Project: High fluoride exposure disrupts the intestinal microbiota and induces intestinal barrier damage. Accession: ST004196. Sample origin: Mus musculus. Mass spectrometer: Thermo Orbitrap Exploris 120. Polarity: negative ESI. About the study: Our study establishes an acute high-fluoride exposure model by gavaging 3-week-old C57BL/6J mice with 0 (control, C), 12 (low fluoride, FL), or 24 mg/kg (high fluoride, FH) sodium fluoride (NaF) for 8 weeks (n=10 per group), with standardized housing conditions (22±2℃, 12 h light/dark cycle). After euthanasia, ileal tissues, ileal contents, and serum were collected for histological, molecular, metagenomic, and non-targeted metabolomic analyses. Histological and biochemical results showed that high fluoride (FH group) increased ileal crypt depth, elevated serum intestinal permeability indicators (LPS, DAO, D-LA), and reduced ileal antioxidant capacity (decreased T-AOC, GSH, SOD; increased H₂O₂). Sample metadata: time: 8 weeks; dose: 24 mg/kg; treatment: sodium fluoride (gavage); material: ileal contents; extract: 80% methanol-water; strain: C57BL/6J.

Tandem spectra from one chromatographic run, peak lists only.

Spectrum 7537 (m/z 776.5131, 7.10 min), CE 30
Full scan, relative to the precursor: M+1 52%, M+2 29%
776.5115 100
440.2593 13
422.2492 2
420.2329 1
496.2717 1
441.2592 1
394.2523 1

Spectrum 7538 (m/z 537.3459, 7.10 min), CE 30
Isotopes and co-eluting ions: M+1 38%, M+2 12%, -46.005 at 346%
435.2624 100
434.2620 21
281.0523 14
351.2524 14
280.2634 11
213.0960 10
159.8137 9
433.2532 8
474.9676 8
217.0918 8
144.1262 7

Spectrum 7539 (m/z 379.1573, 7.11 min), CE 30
333.2280 100
379.1577 34
116.9283 21
333.3091 20
99.9257 10
275.1494 9
100.9333 7
84.9385 5
361.1469 4
317.1562 3
343.1360 3
335.1679 3

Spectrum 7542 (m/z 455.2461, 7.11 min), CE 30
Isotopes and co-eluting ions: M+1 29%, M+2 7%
100.9334 100

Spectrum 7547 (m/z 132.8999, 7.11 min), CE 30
115.9205 100
132.9001 35
100.9334 22
116.9205 3

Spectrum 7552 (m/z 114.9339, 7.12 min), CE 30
114.9338 100
99.9257 14
97.9312 2
41.9985 1
71.0137 1
100.0628 1
101.1224 1

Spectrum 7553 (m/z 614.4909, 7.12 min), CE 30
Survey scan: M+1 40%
342.2995 100
466.3058 41
116.9286 37
75.0088 26
279.8126 24
280.7070 22

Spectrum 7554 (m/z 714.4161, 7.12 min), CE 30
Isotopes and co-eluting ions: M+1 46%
134.8944 100
255.2327 35
668.6158 21
279.2324 19
116.9284 7
152.9962 7
356.3257 5
357.3243 4
355.3193 4
100.9335 3
369.3379 3
482.9367 3
135.8941 3
315.0012 2
282.1613 2
142.1021 2
290.2057 2

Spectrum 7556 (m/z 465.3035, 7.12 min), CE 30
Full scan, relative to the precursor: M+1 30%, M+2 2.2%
465.3028 100
96.9599 8

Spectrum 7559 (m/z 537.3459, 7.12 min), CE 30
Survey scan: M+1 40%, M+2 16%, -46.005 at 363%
435.2596 100
434.2642 23
213.0947 22
281.0520 21
280.2660 16
351.2523 13
80.9651 10
175.7892 10
369.3689 9
209.9881 9

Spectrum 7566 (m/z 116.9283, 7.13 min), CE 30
116.9285 100
99.9256 2

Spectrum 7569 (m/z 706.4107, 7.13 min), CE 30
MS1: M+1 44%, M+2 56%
134.8944 100
128.0101 3
116.9284 2

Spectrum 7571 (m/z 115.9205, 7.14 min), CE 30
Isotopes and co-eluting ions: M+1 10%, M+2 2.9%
115.9204 100
99.9256 3

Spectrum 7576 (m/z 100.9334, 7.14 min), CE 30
100.9333 100
99.9257 1

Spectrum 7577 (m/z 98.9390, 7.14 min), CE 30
98.9389 100
97.9311 1
98.9077 1

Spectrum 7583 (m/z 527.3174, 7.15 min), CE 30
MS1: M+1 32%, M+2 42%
433.2618 100
100.9334 63
404.1889 15
437.6502 14
246.9709 11
466.2409 10
437.2724 8
163.0407 7
118.0660 6
144.9236 6
510.2260 6
434.2653 5
57.0084 5
174.9857 4
80.9651 4

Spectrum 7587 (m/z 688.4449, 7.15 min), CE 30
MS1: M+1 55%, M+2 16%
116.9283 100

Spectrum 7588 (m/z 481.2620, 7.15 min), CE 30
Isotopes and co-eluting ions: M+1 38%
100.9334 100
101.9336 10
102.9315 7
255.2325 5

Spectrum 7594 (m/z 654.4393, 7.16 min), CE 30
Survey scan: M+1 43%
116.9284 100
355.3221 10
398.3618 7
410.3621 4
100.9334 4
267.2321 4
236.9259 3
354.3371 3
206.9160 3

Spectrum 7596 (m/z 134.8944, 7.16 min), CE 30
134.8944 100
134.8677 2
134.9212 1
134.9153 1

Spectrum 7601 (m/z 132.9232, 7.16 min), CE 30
115.9204 100
132.9230 42
100.9334 23
116.9203 3

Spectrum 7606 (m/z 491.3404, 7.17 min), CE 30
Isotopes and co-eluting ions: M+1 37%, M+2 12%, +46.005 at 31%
433.2614 100
434.2640 5

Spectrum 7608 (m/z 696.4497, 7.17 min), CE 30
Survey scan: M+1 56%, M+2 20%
116.9283 100
117.9284 3

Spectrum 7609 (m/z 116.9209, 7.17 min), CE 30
99.9255 100

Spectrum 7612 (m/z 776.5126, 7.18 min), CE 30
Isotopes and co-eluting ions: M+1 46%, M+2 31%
776.5117 100
440.2606 3
496.2740 1
255.2323 1

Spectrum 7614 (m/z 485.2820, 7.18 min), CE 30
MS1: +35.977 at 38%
485.2817 100
100.9333 11
101.9336 9
102.9315 5
53.9212 4
428.3173 3
316.0500 1
164.0714 1
320.3974 1
204.0648 1
479.4437 1
434.9562 1
255.2341 1
279.9818 1

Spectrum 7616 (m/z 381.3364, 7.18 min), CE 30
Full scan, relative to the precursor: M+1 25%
381.3359 100
335.3312 12

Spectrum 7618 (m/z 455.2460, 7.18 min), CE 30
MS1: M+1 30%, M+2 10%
100.9334 100

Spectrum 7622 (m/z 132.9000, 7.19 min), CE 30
115.9205 100
132.9001 39
100.9334 23
116.9205 2

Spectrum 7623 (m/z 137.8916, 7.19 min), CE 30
137.8915 100
93.0346 1
72.9389 1
